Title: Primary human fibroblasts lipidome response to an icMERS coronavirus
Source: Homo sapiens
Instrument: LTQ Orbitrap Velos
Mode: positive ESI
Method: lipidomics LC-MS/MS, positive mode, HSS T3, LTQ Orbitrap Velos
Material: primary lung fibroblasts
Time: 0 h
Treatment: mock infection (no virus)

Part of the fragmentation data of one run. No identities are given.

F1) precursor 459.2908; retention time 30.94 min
403.2303 : 10000
402.2272 : 2959
347.1667 : 359

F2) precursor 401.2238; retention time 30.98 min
401.2237 : 10000
345.1615 : 2432
311.2944 : 1794
312.2979 : 406
289.0985 : 141

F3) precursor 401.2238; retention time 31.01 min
345.2017 : 10000
311.3369 : 7046
383.3698 : 1313
346.1867 : 942
384.4607 : 287
193.0912 : 279

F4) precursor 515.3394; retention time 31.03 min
459.3202 : 10000
497.5648 : 3701
441.3753 : 2054
430.3493 : 1609
496.5832 : 1323
498.5252 : 1202
413.4284 : 1108
455.5391 : 1039
452.6522 : 988
457.3564 : 940

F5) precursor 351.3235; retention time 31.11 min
333.3203 : 10000
293.2966 : 1650
165.1439 : 1632
109.0624 : 1411
315.3716 : 1240
207.2211 : 1069
151.1659 : 1000
137.0685 : 903
295.2625 : 892
179.1840 : 878

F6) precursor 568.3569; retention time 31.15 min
523.2991 : 10000
551.4022 : 2457
550.5834 : 1096
508.2631 : 711
505.4869 : 480
549.7618 : 424
510.4722 : 393
521.6449 : 372
483.0210 : 349
465.3581 : 254

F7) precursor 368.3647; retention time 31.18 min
340.3460 : 10000
350.3073 : 3538
281.0062 : 905
351.2647 : 831
295.1948 : 580
341.3147 : 447
332.3674 : 424
284.2658 : 343
309.2768 : 262
310.2500 : 237

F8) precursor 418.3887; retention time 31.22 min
131.0066 : 10000
401.4603 : 4390
113.0319 : 3254
361.3701 : 2620
400.4590 : 1637
362.4012 : 1190
95.0551 : 959
333.1451 : 812
111.0450 : 676
191.2234 : 527

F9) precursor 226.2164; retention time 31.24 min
208.1667 : 10000
166.1152 : 5776
167.1675 : 2742
209.2286 : 2465
180.1742 : 1735
154.1351 : 1660
123.1616 : 1501
184.9306 : 1281
191.1576 : 1039
150.1378 : 736

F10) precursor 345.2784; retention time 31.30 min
201.0934 : 10000
243.2586 : 2203
327.3025 : 1345
219.1677 : 1077
173.0639 : 719
149.0503 : 460
217.2011 : 351
203.1334 : 329
271.1626 : 309
189.0860 : 302

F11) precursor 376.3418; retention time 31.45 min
376.3464 : 10000
359.3535 : 6440
293.2450 : 572
151.1247 : 406
316.7672 : 234
303.3076 : 234
292.2230 : 221
152.0472 : 210
360.2682 : 191
257.2388 : 185

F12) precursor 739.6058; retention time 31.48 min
721.6884 : 10000
399.4073 : 8472
665.7226 : 3853
381.3259 : 2025
361.2648 : 1765
681.6822 : 1659
722.6220 : 1637
253.2245 : 1313
718.5992 : 1226
657.4590 : 1168

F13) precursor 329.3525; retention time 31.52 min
98.9840 : 10000
174.9909 : 1454
203.1424 : 1266
268.2649 : 1167
226.8862 : 948
255.1210 : 894
128.9527 : 796
175.1118 : 779
209.0970 : 719
184.2002 : 633

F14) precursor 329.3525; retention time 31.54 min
253.0045 : 10000
329.3558 : 6030
311.3889 : 3247
251.0519 : 2590
273.2729 : 2227
285.2550 : 1580
255.1800 : 1272
301.3680 : 847
177.1999 : 741
270.1924 : 710

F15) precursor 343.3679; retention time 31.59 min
287.3550 : 10000
269.3047 : 5657
325.3880 : 5282
286.2866 : 2971
95.0828 : 1816
268.2688 : 1747
124.0364 : 1738
97.1291 : 1716
109.1251 : 1679
311.3556 : 1538

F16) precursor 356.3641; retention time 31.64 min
338.3426 : 10000
286.0096 : 7394
282.3148 : 4578
285.0095 : 4109
287.0063 : 3669
296.3309 : 2003
267.9989 : 1625
128.9539 : 1555
295.2985 : 1485
266.9987 : 1479

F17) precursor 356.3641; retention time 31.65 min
338.3559 : 10000
339.3309 : 1342
300.3004 : 934
295.3434 : 837
268.0825 : 776
286.0703 : 478
311.2562 : 470
285.2380 : 435
269.0328 : 397
267.0738 : 321

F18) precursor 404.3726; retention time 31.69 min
330.2458 : 10000
137.0185 : 2269
329.2424 : 1511
138.0217 : 412

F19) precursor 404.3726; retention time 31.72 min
330.3124 : 10000
136.9363 : 1693
329.3684 : 1639
386.3989 : 1218
387.3775 : 975
331.3562 : 488
138.0430 : 331

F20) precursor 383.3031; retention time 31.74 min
365.3589 : 10000
323.3475 : 3599
327.2207 : 2532
366.4070 : 1259
267.2903 : 1108
123.1646 : 838
201.1294 : 804
96.0908 : 792
183.1394 : 775
322.4013 : 729

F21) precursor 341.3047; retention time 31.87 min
285.3040 : 10000
267.2664 : 5044
95.0729 : 2996
97.0537 : 2880
109.0583 : 2613
123.0722 : 2148
81.0414 : 1901
111.0575 : 1629
249.2661 : 1622
137.0774 : 1590

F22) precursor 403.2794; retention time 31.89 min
329.3208 : 10000
385.4093 : 1785
136.9572 : 1371
384.4532 : 865
335.3978 : 458
361.3615 : 295

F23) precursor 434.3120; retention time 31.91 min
416.3796 : 10000
376.2459 : 4200
417.3639 : 3758
378.3719 : 2945
322.9277 : 2639
398.0244 : 1429
349.0870 : 1167
321.0948 : 1122
234.2271 : 1092
374.4304 : 818

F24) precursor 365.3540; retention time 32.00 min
347.3434 : 10000
329.3652 : 2504
305.1419 : 1524
277.2352 : 1208
307.3457 : 1073
249.1481 : 1030
179.1104 : 846
348.3574 : 758
163.0436 : 756
337.3495 : 754

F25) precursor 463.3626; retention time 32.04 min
445.4601 : 10000
446.2812 : 6401
419.4868 : 1296
375.7752 : 966
403.4598 : 930
320.2995 : 842
405.3924 : 834
418.8340 : 645
319.2992 : 621
179.1596 : 604

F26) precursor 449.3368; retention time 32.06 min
431.4616 : 10000
336.3992 : 2805
391.4497 : 1843
393.3746 : 1746
389.3952 : 1454
138.0747 : 1173
432.4215 : 1001
376.3900 : 949
404.3479 : 897
413.4951 : 869

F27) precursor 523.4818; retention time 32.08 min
505.4512 : 10000
523.4827 : 7998
506.4524 : 7300
463.3228 : 4475
465.4147 : 2223
239.1143 : 1389
439.1794 : 1152
325.1642 : 1150
464.3422 : 1133
285.2670 : 1005

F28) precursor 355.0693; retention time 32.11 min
299.2532 : 10000
233.1609 : 4707
337.3926 : 4611
266.9969 : 3718
285.0879 : 2229
295.3637 : 1409
327.3334 : 904
338.4129 : 748
229.1366 : 730
243.2079 : 674

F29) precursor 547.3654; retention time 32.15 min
529.4382 : 10000
530.5208 : 3643
528.7707 : 3032
487.4533 : 2992
489.3687 : 2621
428.3608 : 2166
502.5183 : 2023
488.3591 : 1599
511.3889 : 1374
262.9728 : 1288

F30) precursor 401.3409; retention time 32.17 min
383.3426 : 10000
365.3416 : 6055
311.2797 : 950
175.0561 : 686
384.3013 : 627
257.2083 : 607
271.2346 : 547
215.2135 : 529
355.3137 : 524
253.1746 : 446

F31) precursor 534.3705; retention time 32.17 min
377.1874 : 10000
433.2499 : 9956
489.3125 : 3250
321.1246 : 552

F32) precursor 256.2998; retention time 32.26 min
239.0655 : 10000
238.1344 : 4771
196.1293 : 3127
81.0998 : 2102
195.2021 : 2041
201.1807 : 2020
141.0597 : 1953
197.1324 : 1889
214.1385 : 1819
177.9995 : 1611

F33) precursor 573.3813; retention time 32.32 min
555.4459 : 10000
556.3833 : 6166
515.3956 : 4354
529.5140 : 2929
554.5667 : 2906
513.3667 : 2088
537.6132 : 1598
527.9266 : 1527
567.5116 : 1527
531.6212 : 1439

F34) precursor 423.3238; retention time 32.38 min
405.4026 : 10000
366.4304 : 2632
382.3796 : 2185
406.3131 : 1844
377.4465 : 1327
378.2907 : 1148
367.3729 : 711
365.2611 : 682
140.1113 : 603
414.9658 : 556

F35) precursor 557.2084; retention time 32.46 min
540.2651 : 10000
539.6093 : 4102
340.0272 : 1610
183.1526 : 1479
538.4377 : 801
499.5275 : 376
472.3411 : 371
493.4763 : 280

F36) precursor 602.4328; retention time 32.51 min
584.5825 : 10000
515.3580 : 7759
585.5123 : 6562
347.2050 : 1986
557.4893 : 1926
583.9451 : 1641
555.4433 : 1423
311.3070 : 1384
539.4576 : 1383
575.9257 : 1254

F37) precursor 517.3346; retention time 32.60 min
405.2093 : 10000
461.2719 : 5669
404.2061 : 5654
460.2687 : 1395
349.1464 : 1257
348.1440 : 1061
517.3335 : 885
403.2033 : 842
347.1404 : 327

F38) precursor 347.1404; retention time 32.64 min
291.0752 : 10000
329.3367 : 2310
345.2300 : 773
291.9113 : 396
277.2348 : 304
330.1707 : 241
343.2646 : 231

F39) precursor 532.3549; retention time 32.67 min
514.5878 : 10000
476.4797 : 7461
473.4453 : 4409
515.4543 : 3660
475.4626 : 3281
487.6521 : 1438
488.5007 : 1171
469.4834 : 962
502.5733 : 952
237.1449 : 769

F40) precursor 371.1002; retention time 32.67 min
355.0699 : 10000
285.0095 : 6671
195.0360 : 2639
266.9993 : 2190
340.3581 : 1958
284.2950 : 1941
268.2628 : 1932
149.0453 : 1201
285.2981 : 1151
310.3087 : 950

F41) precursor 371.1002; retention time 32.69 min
355.0821 : 10000
353.2870 : 1216
268.2610 : 746
311.2753 : 685
352.3715 : 643
283.0417 : 461
259.1967 : 414
310.3523 : 319
147.0758 : 291
217.1233 : 230

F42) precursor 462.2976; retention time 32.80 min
162.0087 : 10000
178.0273 : 7373
179.0352 : 6069
163.0038 : 4683
138.9926 : 3037
137.0008 : 2893
120.9819 : 1327
148.9883 : 542
121.9773 : 319
179.9956 : 223

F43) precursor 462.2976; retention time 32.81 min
177.9348 : 10000
445.2213 : 4102
161.9312 : 3467
136.8629 : 1855
444.5014 : 1732
319.1555 : 1366
178.9225 : 1019
405.3141 : 381
120.8595 : 380
163.0182 : 358

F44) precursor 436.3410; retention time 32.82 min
349.1989 : 10000
392.2416 : 9131
152.0706 : 5008
151.0117 : 4581
152.0189 : 3433
149.0233 : 3022
184.0734 : 2137
98.9841 : 1786
124.9995 : 1576
125.9807 : 1542

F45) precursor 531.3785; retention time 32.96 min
475.3083 : 10000
513.5604 : 1990
419.2231 : 775
474.3215 : 614
471.3461 : 577
308.2735 : 439
514.4288 : 303
224.9997 : 301
468.4797 : 282
473.3288 : 264

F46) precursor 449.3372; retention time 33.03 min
431.4690 : 10000
391.2577 : 1896
389.4581 : 1769
376.3797 : 1661
352.3692 : 1451
432.4848 : 1361
138.1270 : 1064
404.3362 : 751
403.3966 : 745
327.3157 : 621

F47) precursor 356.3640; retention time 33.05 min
286.0100 : 10000
295.2997 : 8688
338.3423 : 6727
287.0065 : 4639
284.2922 : 3464
268.0002 : 2977
285.0111 : 2805
90.0908 : 2774
128.9537 : 1821
243.0481 : 1293

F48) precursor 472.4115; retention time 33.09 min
346.3499 : 10000
345.2617 : 4670
454.4292 : 4551
455.4318 : 3579
417.3249 : 2957
329.3190 : 1184
252.2470 : 1044
251.1874 : 820
437.5016 : 656
387.1869 : 641

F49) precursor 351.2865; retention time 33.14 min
333.3608 : 10000
315.3791 : 2683
151.1086 : 1814
137.0559 : 1375
109.0481 : 1215
281.2705 : 1200
165.1322 : 1163
207.2321 : 1101
123.1504 : 1057
293.3482 : 1057

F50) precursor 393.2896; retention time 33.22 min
281.1337 : 10000
148.9709 : 8857
280.1623 : 8442
149.9686 : 6987
376.3201 : 5596
150.9758 : 4949
375.3469 : 4573
113.0170 : 3198
335.3738 : 2915
114.0912 : 2742

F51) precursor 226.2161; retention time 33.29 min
208.1170 : 10000
166.1651 : 6543
209.1716 : 5498
226.2183 : 2551
140.9661 : 2144
167.0461 : 1957
138.0710 : 1196
193.2174 : 881
129.0891 : 700
168.1932 : 621

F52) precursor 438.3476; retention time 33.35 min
393.3063 : 10000
392.2619 : 2710
421.4347 : 2107
420.4190 : 1758
419.7714 : 455
380.1592 : 414
429.9320 : 334
402.4643 : 278
353.2488 : 269
394.3334 : 245

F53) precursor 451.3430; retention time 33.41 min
433.4216 : 10000
391.4351 : 1827
419.4720 : 1687
415.4815 : 816
394.3165 : 685
393.3488 : 631
237.1711 : 584
377.2749 : 524
329.3368 : 505
268.2962 : 505

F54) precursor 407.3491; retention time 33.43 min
389.3681 : 10000
295.1577 : 6284
347.3192 : 1311
277.2191 : 1055
349.4264 : 1014
351.2920 : 943
371.3225 : 921
123.0329 : 882
97.0146 : 867
182.9205 : 845

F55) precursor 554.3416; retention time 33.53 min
207.0952 : 10000
519.4716 : 4307
221.1421 : 2369
537.5712 : 1846
441.3465 : 1832
536.4834 : 1725
469.3265 : 1665
235.0758 : 914
325.2471 : 867
128.9897 : 753

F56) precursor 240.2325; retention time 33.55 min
181.1003 : 10000
222.2263 : 7959
223.2677 : 7080
180.1907 : 6187
154.1667 : 5791
150.1224 : 5137
100.1061 : 4741
182.0165 : 4290
195.1996 : 3086
112.1285 : 2913

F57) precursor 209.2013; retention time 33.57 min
191.1325 : 10000
149.0817 : 4429
166.9132 : 3376
135.0975 : 2561
163.1471 : 2148
139.1120 : 1833
168.0442 : 1132
151.1590 : 1077
173.1804 : 933
192.1649 : 806

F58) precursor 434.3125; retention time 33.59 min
98.9839 : 10000
434.3103 : 6934
210.9501 : 3286
376.2534 : 2434
165.1615 : 1570
208.0011 : 1404
406.7321 : 1365
287.9869 : 1322
305.9041 : 1320
320.0945 : 1299

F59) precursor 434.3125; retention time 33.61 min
376.4285 : 10000
416.4608 : 8569
417.4138 : 8413
323.0585 : 7231
325.0714 : 2610
377.4036 : 2595
375.2638 : 2588
211.1331 : 2063
378.3303 : 1954
389.4451 : 1810

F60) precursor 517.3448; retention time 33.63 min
461.3570 : 10000
499.4575 : 1472
443.3752 : 1226
405.3135 : 777
387.0753 : 345

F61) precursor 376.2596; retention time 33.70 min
359.3543 : 10000
293.2442 : 4355
341.3025 : 3269
291.1425 : 2986
294.9058 : 2011
318.2320 : 1922
330.3058 : 1749
271.2910 : 1730
292.2083 : 1728
148.9843 : 1724

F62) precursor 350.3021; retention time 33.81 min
320.2918 : 10000
350.3061 : 9634
128.9535 : 377
296.6946 : 300
275.2630 : 287
193.1256 : 285
145.0212 : 246

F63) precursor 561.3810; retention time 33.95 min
543.5818 : 10000
501.4782 : 4170
516.4382 : 2925
503.4612 : 2905
544.4577 : 2893
361.7219 : 1844
525.4742 : 1758
473.5114 : 1243
476.4665 : 1159
542.5878 : 1132

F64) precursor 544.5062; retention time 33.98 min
544.5059 : 10000
140.1433 : 1998
432.3805 : 1707
405.3694 : 1405
431.3861 : 652
293.2435 : 220
154.1203 : 134
319.2581 : 112
128.9536 : 95
358.1843 : 74

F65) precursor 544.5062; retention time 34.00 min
432.4447 : 10000
405.3953 : 4607
433.4261 : 2104
489.4892 : 1985
527.5383 : 1544
526.4839 : 1013
431.4750 : 778
406.4746 : 674
413.3130 : 537
293.3091 : 502

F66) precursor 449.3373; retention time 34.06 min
431.4055 : 10000
389.3533 : 1962
393.2334 : 1947
413.3714 : 1711
391.3911 : 1234
432.4163 : 1150
392.4218 : 964
375.4205 : 933
401.3145 : 836
229.1692 : 719

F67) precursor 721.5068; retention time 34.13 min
703.6713 : 10000
661.4016 : 8541
663.5334 : 8219
184.1691 : 7714
608.0023 : 7565
615.6370 : 7030
677.7268 : 6680
637.3588 : 6559
636.2569 : 6456
437.4246 : 4153

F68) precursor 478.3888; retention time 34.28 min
461.4371 : 10000
460.3501 : 9209
391.3560 : 1499
433.7078 : 1372
376.3245 : 1155
371.1517 : 1110
393.2903 : 936
422.4480 : 885
367.3714 : 857
418.1671 : 788

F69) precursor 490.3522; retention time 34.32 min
473.4227 : 10000
472.5765 : 3176
455.3892 : 1538
329.2014 : 1526
471.8447 : 781
151.1418 : 630
430.2091 : 466
378.2675 : 416
434.4088 : 397
371.2509 : 326

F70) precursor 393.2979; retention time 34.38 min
375.3731 : 10000
376.3072 : 6759
335.3289 : 4346
281.1698 : 3611
149.0580 : 2351
280.2187 : 2017
149.9586 : 1999
151.0514 : 1557
333.3419 : 1261
357.4107 : 1129

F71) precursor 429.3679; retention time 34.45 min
341.0352 : 10000
411.3161 : 6113
318.9392 : 4243
359.0338 : 3032
412.3870 : 2356
342.0409 : 2030
370.7018 : 1720
384.4376 : 1180
311.3641 : 1146
402.1110 : 1124

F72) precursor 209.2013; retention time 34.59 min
191.1206 : 10000
167.1554 : 2284
149.1062 : 1875
153.0802 : 1791
151.0392 : 1365
167.9371 : 1267
163.1393 : 1227
135.0824 : 641
192.0583 : 578
150.1526 : 567

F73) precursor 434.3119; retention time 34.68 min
434.3100 : 10000
98.9838 : 8773
376.2603 : 4463
109.1006 : 2401
210.9487 : 2316
254.8706 : 1752
154.9423 : 1639
309.3430 : 1577

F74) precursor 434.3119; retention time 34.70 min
416.4632 : 10000
323.0440 : 9375
417.3145 : 7804
415.7318 : 5974
376.3837 : 3331
321.0101 : 2652
330.3330 : 2067
374.3176 : 1991
148.9712 : 1886
389.4103 : 1760

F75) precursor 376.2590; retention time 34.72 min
358.3036 : 10000
359.3171 : 6873
293.2085 : 4589
294.1602 : 1811
287.2280 : 1550
318.2859 : 1494
317.0102 : 1469
259.2484 : 1251
165.1200 : 1180
320.1571 : 1180

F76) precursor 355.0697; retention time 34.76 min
337.3249 : 10000
299.2430 : 9819
267.1127 : 5672
284.9460 : 3674
243.2018 : 2266
296.1635 : 1634
271.0928 : 1232
127.1470 : 1217
281.3275 : 1196
269.0527 : 1189

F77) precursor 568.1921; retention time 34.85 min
519.1874 : 10000
507.5129 : 4688
550.5077 : 4006
551.4659 : 3640
523.5773 : 2477
549.7657 : 2347
505.4568 : 2100
508.5948 : 1824
371.1576 : 1685
510.4838 : 1433

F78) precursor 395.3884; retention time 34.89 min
377.3664 : 10000
354.4142 : 1169
335.3607 : 1071
151.1393 : 939
193.1839 : 934
108.9704 : 835
165.1013 : 799
191.1597 : 790
207.2311 : 735
123.0347 : 697

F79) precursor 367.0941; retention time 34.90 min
109.1010 : 10000
123.1173 : 9042
349.3448 : 7030
268.3012 : 6893
349.3130 : 5599
111.1167 : 5303
95.0852 : 5273
226.2179 : 3762
309.3184 : 3696
128.9539 : 3220

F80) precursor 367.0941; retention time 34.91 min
349.4209 : 10000
309.0851 : 8193
340.0549 : 3103
331.3831 : 2147
348.7607 : 2061
123.0534 : 1588
308.2041 : 1251
268.3000 : 1069
255.2202 : 958
311.3296 : 912

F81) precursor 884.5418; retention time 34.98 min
797.7416 : 10000
227.2810 : 5361
825.7261 : 3157
800.4327 : 2258
782.4430 : 2234
866.0951 : 2081
798.7779 : 1554
602.7573 : 1504
819.8558 : 1504
624.7615 : 1367

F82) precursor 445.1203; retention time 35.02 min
429.0863 : 10000
427.4861 : 2469
341.0958 : 663
389.4006 : 435
400.4330 : 382
401.4178 : 345
426.4895 : 335
371.4068 : 316
225.1509 : 281
375.3281 : 267

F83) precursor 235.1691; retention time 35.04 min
118.1551 : 10000
217.2470 : 6035
179.2229 : 3149
175.1555 : 1047
177.1704 : 1029
121.1133 : 697
123.1391 : 553
113.0973 : 530
129.0808 : 482
161.1361 : 476

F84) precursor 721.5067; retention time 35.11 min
663.5780 : 10000
703.6100 : 9833
184.0569 : 5250
606.7612 : 3723
590.6090 : 3452
636.1656 : 3407
637.4152 : 3187
645.9435 : 2568
661.6150 : 2468
573.7285 : 2415

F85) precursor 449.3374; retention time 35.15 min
431.3576 : 10000
389.3509 : 2607
432.3267 : 1129
151.1201 : 864
413.4490 : 675
393.3124 : 587
407.6857 : 500
403.3099 : 494
376.4167 : 481
123.0777 : 477

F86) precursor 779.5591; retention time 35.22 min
721.7436 : 10000
695.4085 : 8507
735.4929 : 7240
655.8203 : 6802
703.8547 : 4085
762.8284 : 4071
718.0485 : 3816
654.8326 : 3509
761.5635 : 3475
413.4505 : 3382

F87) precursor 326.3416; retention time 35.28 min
326.3418 : 10000
233.0364 : 51

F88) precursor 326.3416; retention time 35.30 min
250.9927 : 10000
309.3036 : 3234
174.9045 : 1208
310.3154 : 1132
133.1120 : 758
177.0593 : 581
239.1327 : 577
267.2194 : 556
245.0041 : 540
253.1792 : 513

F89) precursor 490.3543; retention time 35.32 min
473.4817 : 10000
455.4647 : 1970
378.4410 : 1604
329.2656 : 1037
151.1268 : 574
405.4144 : 511
430.1687 : 475
446.3745 : 414
434.4588 : 405
444.6810 : 392

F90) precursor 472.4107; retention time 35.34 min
417.3991 : 10000
455.5341 : 9526
427.3327 : 5889
454.4578 : 5513
412.4311 : 3645
437.2856 : 3547
416.7941 : 3101
387.3707 : 2207
415.3946 : 2032
428.3298 : 1810

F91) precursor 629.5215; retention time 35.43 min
629.5220 : 10000
517.3970 : 3105
431.3364 : 1722
543.4612 : 708
475.4000 : 629
461.3334 : 230
487.3982 : 220
614.4989 : 192
363.2737 : 128
500.4100 : 106

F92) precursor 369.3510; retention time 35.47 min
369.3535 : 10000
95.0852 : 3855
147.1167 : 3677
161.1323 : 3506
109.1009 : 3379
135.1167 : 2812
260.2445 : 1920
162.1354 : 1901
148.1201 : 1835
123.1168 : 1772

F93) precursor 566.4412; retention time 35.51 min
549.5825 : 10000
548.6702 : 9631
511.3466 : 6628
521.7896 : 4194
531.5530 : 3713
547.9927 : 3630
503.5498 : 3254
481.3397 : 2423
506.9621 : 2056
555.5455 : 2002

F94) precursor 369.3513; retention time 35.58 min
243.1603 : 10000
233.1722 : 7510
287.2775 : 7065
161.0594 : 6147
257.1781 : 5776
259.2292 : 5581
135.0096 : 5532
146.9907 : 4744
203.1033 : 4707
189.0880 : 4524

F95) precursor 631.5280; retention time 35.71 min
631.5289 : 10000
518.3998 : 1425
519.4026 : 1080
476.4019 : 1046
432.3387 : 759
477.4046 : 355
433.3427 : 352
517.3973 : 314
544.4645 : 305
545.4658 : 300

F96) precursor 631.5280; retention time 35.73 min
518.4940 : 10000
519.4698 : 9399
432.3992 : 2012
517.4797 : 1771
544.5571 : 1611
545.5400 : 1476
433.4087 : 1393
476.4760 : 1257
431.3842 : 822
488.4883 : 671

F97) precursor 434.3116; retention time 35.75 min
322.8867 : 10000
417.4696 : 8521
376.3849 : 8243
425.6948 : 3919
415.8191 : 3336
324.9713 : 3062
349.0980 : 2955
320.9305 : 2740
374.1643 : 2441
321.7958 : 2299

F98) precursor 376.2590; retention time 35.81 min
358.2287 : 10000
302.2709 : 4556
293.2191 : 3234
275.2349 : 1946
294.2687 : 1895
250.3102 : 1863
318.6668 : 1832
359.2626 : 1722
292.3167 : 1176
360.1904 : 927

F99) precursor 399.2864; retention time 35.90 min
299.2108 : 10000
399.2848 : 6099
381.3639 : 5396
255.2053 : 2019
199.0656 : 1669
273.2152 : 679
382.2749 : 525
355.3533 : 372
343.2373 : 340
225.0947 : 321

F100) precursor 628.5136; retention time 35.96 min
517.4748 : 10000
431.3961 : 2415
543.5388 : 1699
475.5025 : 1023
487.4951 : 810
461.4405 : 590
364.3586 : 390
